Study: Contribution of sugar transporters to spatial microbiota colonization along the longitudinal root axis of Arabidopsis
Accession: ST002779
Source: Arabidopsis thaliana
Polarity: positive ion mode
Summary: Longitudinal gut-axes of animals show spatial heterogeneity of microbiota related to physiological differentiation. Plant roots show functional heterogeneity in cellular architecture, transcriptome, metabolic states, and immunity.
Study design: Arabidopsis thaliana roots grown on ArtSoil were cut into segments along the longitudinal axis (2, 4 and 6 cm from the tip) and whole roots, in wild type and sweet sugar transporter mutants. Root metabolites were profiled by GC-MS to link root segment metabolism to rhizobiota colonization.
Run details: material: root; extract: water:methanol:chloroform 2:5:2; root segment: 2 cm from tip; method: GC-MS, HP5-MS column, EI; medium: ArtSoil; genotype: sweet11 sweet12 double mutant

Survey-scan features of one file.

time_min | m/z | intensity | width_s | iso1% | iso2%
19.96 | 133.0 | 2.0e4 | 2 | 15 | -
19.96 | 325.0 | 2.0e4 | 2 | 33 | -
19.96 | 131.0 | 1.6e4 | 2 | - | -
19.96 | 279.1 | 1.5e4 | 2 | - | -
19.96 | 230.1 | 1.4e4 | 2 | - | -
19.96 | 189.0 | 1.4e4 | 2 | - | -
19.97 | 355.1 | 3.4e5 | 2 | 36 | 23
19.97 | 429.1 | 2.7e5 | 2 | 43 | 29
19.97 | 341.0 | 7.2e4 | 2 | 33 | 22
19.97 | 503.2 | 6.2e4 | 2 | 50 | -
19.97 | 369.1 | 4.3e4 | 2 | 37 | 26
19.97 | 415.1 | 3.3e4 | 2 | 43 | 29
19.97 | 401.0 | 3.1e4 | 2 | 35 | 29
19.97 | 505.1 | 2.2e4 | 2 | 35 | 14
19.97 | 265.0 | 1.8e4 | 2 | 31 | -
20.02 | 239.2 | 1.4e4 | 2 | 19 | -
20.11 | 73.1 | 2.7e4 | 3 | - | -
20.11 | 239.2 | 2.1e4 | 2 | 18 | -
20.11 | 148.0 | 1.4e4 | 3 | - | -
20.58 | 185.1 | 4.3e4 | 2 | 12 | 2
20.74 | 221.1 | 2.6e5 | 2 | 23 | 13
20.74 | 281.0 | 2.1e5 | 2 | 28 | 17
20.74 | 147.1 | 1.9e5 | 2 | 16 | 9
20.74 | 73.1 | 1.6e5 | 2 | 10 | -
20.74 | 295.1 | 8.4e4 | 2 | 31 | 20
20.74 | 341.0 | 6.4e4 | 2 | 35 | 23
20.74 | 267.0 | 3.3e4 | 2 | 27 | 22
20.74 | 208.0 | 3.1e4 | 2 | - | -
20.74 | 265.0 | 1.6e4 | 2 | - | -
20.74 | 325.0 | 1.6e4 | 2 | - | -
20.74 | 355.1 | 2.6e5 | 2 | 36 | 24
20.74 | 429.1 | 2.3e5 | 2 | 42 | 30
20.74 | 503.2 | 8.0e4 | 2 | 52 | -
20.74 | 369.1 | 4.0e4 | 2 | 40 | 27
20.74 | 505.1 | 3.0e4 | 2 | 34 | 17
20.74 | 415.1 | 3.0e4 | 2 | 37 | 24
20.74 | 401.0 | 2.7e4 | 2 | 40 | 29
20.74 | 327.0 | 2.4e4 | 2 | 30 | 23
20.74 | 279.1 | 1.4e4 | 2 | - | -
21.12 | 73.0 | 2.2e4 | 2 | - | -
21.12 | 267.2 | 2.3e4 | 1 | 21 | -
21.20 | 73.1 | 2.8e4 | 3 | - | -
21.20 | 267.2 | 2.3e4 | 3 | - | -
21.22 | 148.0 | 2.0e4 | 2 | - | -
21.47 | 147.0 | 1.7e5 | 2 | 17 | 9
21.47 | 73.1 | 1.3e5 | 2 | 9 | -
21.47 | 265.0 | 1.5e4 | 2 | - | -
21.47 | 355.1 | 2.5e5 | 2 | 35 | 22
21.47 | 221.1 | 2.4e5 | 2 | 23 | 13
21.47 | 281.0 | 1.9e5 | 2 | 29 | 17
21.47 | 429.1 | 1.7e5 | 2 | 43 | -
21.47 | 295.1 | 8.2e4 | 2 | 31 | 19
21.47 | 503.2 | 7.1e4 | 2 | 48 | -
21.47 | 341.0 | 5.7e4 | 2 | 30 | 23
21.47 | 431.1 | 5.2e4 | 2 | 30 | 12
21.47 | 369.1 | 4.1e4 | 2 | 37 | 27
21.47 | 267.0 | 3.1e4 | 2 | 27 | 22
21.47 | 505.2 | 2.5e4 | 2 | 38 | 15
21.47 | 415.1 | 2.4e4 | 2 | 42 | -
21.47 | 401.0 | 2.4e4 | 2 | 39 | 28
21.47 | 327.0 | 2.1e4 | 2 | 31 | 29
21.47 | 325.0 | 1.5e4 | 2 | 30 | -
21.95 | 324.2 | 1.4e4 | 2 | 33 | 12
21.99 | 204.1 | 9.8e4 | 2 | 21 | 10
21.99 | 217.1 | 1.9e4 | 2 | - | -
22.15 | 221.1 | 2.0e5 | 2 | 24 | 13
22.15 | 147.1 | 1.5e5 | 2 | 17 | 10
22.15 | 73.1 | 1.2e5 | 2 | 10 | -
22.15 | 295.1 | 7.1e4 | 2 | 31 | 21
22.15 | 265.0 | 1.3e4 | 2 | 29 | -
22.16 | 355.1 | 2.1e5 | 2 | 36 | 23
22.16 | 281.0 | 1.6e5 | 2 | 29 | 18
22.16 | 429.1 | 1.5e5 | 2 | 44 | 30
22.16 | 503.2 | 5.1e4 | 2 | 52 | -
22.16 | 341.0 | 4.8e4 | 2 | 35 | 25
22.16 | 369.1 | 3.7e4 | 2 | 38 | 24
22.16 | 267.0 | 3.0e4 | 2 | 27 | 20
22.16 | 415.1 | 2.1e4 | 2 | 39 | 30
22.16 | 401.0 | 1.9e4 | 2 | 36 | -
22.16 | 505.1 | 1.9e4 | 2 | 39 | 16
22.16 | 327.0 | 1.8e4 | 2 | 31 | 27
22.88 | 221.1 | 1.3e5 | 2 | 26 | 15
22.88 | 355.1 | 1.2e5 | 2 | 35 | 23
22.88 | 281.0 | 1.1e5 | 2 | 28 | 17
22.88 | 147.1 | 1.0e5 | 2 | 16 | 10
22.88 | 73.1 | 7.4e4 | 2 | 12 | -
22.88 | 295.1 | 4.5e4 | 2 | 31 | 19
22.88 | 429.1 | 9.1e4 | 2 | 41 | -
22.88 | 341.0 | 3.3e4 | 2 | 37 | 26
22.88 | 503.2 | 3.3e4 | 2 | 51 | -
22.88 | 431.1 | 2.8e4 | 2 | 29 | 12
22.88 | 369.1 | 2.3e4 | 2 | 37 | 27
22.88 | 267.0 | 2.0e4 | 3 | 26 | -
22.88 | 327.0 | 1.4e4 | 3 | 34 | -
23.70 | 147.1 | 7.4e4 | 3 | 16 | -
23.70 | 73.1 | 5.0e4 | 3 | 11 | -
23.70 | 369.1 | 1.6e4 | 3 | - | -
23.71 | 221.1 | 9.0e4 | 2 | 23 | 14
23.71 | 355.1 | 8.2e4 | 3 | 36 | 23
23.71 | 281.0 | 8.1e4 | 3 | 28 | 19
23.71 | 429.1 | 5.7e4 | 2 | 44 | 29
23.71 | 295.1 | 3.3e4 | 2 | 29 | 20
23.71 | 341.0 | 2.3e4 | 3 | 29 | 27
23.71 | 503.2 | 2.2e4 | 2 | 45 | -
23.92 | 129.1 | 3.0e4 | 2 | - | -
23.93 | 396.4 | 3.1e4 | 2 | 30 | 8
23.93 | 357.3 | 2.9e4 | 2 | 28 | 5
24.38 | 221.1 | 1.5e4 | 6 | 26 | 17
24.67 | 73.1 | 3.5e4 | 3 | - | -
24.68 | 221.1 | 5.8e4 | 3 | 24 | 15
24.68 | 355.1 | 5.3e4 | 3 | 36 | 23
24.68 | 295.1 | 2.0e4 | 3 | 32 | 22
24.68 | 341.0 | 1.6e4 | 4 | - | -
24.68 | 281.0 | 5.8e4 | 4 | 32 | 18
24.68 | 429.1 | 3.5e4 | 3 | 44 | 30
25.84 | 73.1 | 2.5e4 | 5 | - | -
25.85 | 355.1 | 3.6e4 | 4 | 36 | 26
25.85 | 429.1 | 2.3e4 | 4 | 45 | -
25.85 | 295.1 | 1.6e4 | 3 | 32 | 18
25.85 | 221.1 | 4.2e4 | 3 | 23 | 15
